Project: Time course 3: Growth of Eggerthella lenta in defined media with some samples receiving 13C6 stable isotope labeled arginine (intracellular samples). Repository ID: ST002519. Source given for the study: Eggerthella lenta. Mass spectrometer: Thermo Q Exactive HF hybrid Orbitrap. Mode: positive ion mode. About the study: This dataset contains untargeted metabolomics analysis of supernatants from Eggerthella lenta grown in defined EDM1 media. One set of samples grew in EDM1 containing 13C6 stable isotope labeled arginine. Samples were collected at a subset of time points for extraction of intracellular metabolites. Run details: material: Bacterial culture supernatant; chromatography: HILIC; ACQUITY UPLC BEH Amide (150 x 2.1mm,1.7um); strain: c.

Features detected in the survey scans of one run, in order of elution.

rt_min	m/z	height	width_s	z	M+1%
7.46	196.1836	3.8e4	15	-	-
7.46	70.0653	2.6e5	9	-	-
7.46	214.0501	4.0e4	13	-	-
7.46	168.9198	3.8e4	15	-	-
7.47	90.0551	1.6e5	4	-	-
7.50	116.0900	5.3e4	28	-	-
7.51	194.1180	3.1e5	43	1	15
7.51	215.1042	6.7e4	7	-	-
7.51	198.1962	3.4e4	3	-	-
7.52	214.1447	1.9e5	3	-	-
7.55	146.0925	1.3e5	5	-	-
7.56	100.1122	1.6e5	57	-	-
7.56	90.0550	1.6e5	5	-	-
7.56	88.0757	1.5e5	5	-	-
7.56	136.0758	1.3e5	52	-	-
7.56	214.0569	5.8e4	5	-	-
7.59	72.0808	3.7e5	3	-	-
7.60	381.8703	3.5e4	21	-	-
7.61	70.0653	2.8e5	3	-	-
7.61	64.0159	1.5e5	3	-	-
7.61	80.9479	3.2e4	7	-	-
7.62	215.1050	5.4e4	4	-	-
7.63	182.0818	5.2e4	5	-	-
7.63	132.1132	3.5e4	4	-	-
7.65	120.1035	3.2e5	27	-	-
7.65	214.0348	1.7e5	8	-	-
7.65	214.0280	9.7e4	5	-	-
7.65	218.1521	8.2e4	10	-	-
7.65	196.1529	4.1e4	7	-	-
7.65	349.8925	4.0e4	9	-	-
7.65	220.1689	3.3e4	21	-	-
7.65	74.0922	3.1e4	14	-	-
7.67	158.9642	2.7e5	8	-	-
7.67	64.0160	2.0e5	8	-	-
7.67	73.0761	1.5e5	12	-	-
7.67	60.0446	1.4e5	4	-	-
7.67	84.0809	1.4e5	35	1	10
7.67	140.0685	3.2e4	8	-	-
7.67	206.1020	3.2e4	5	-	-
7.68	362.9265	2.3e5	7	-	-
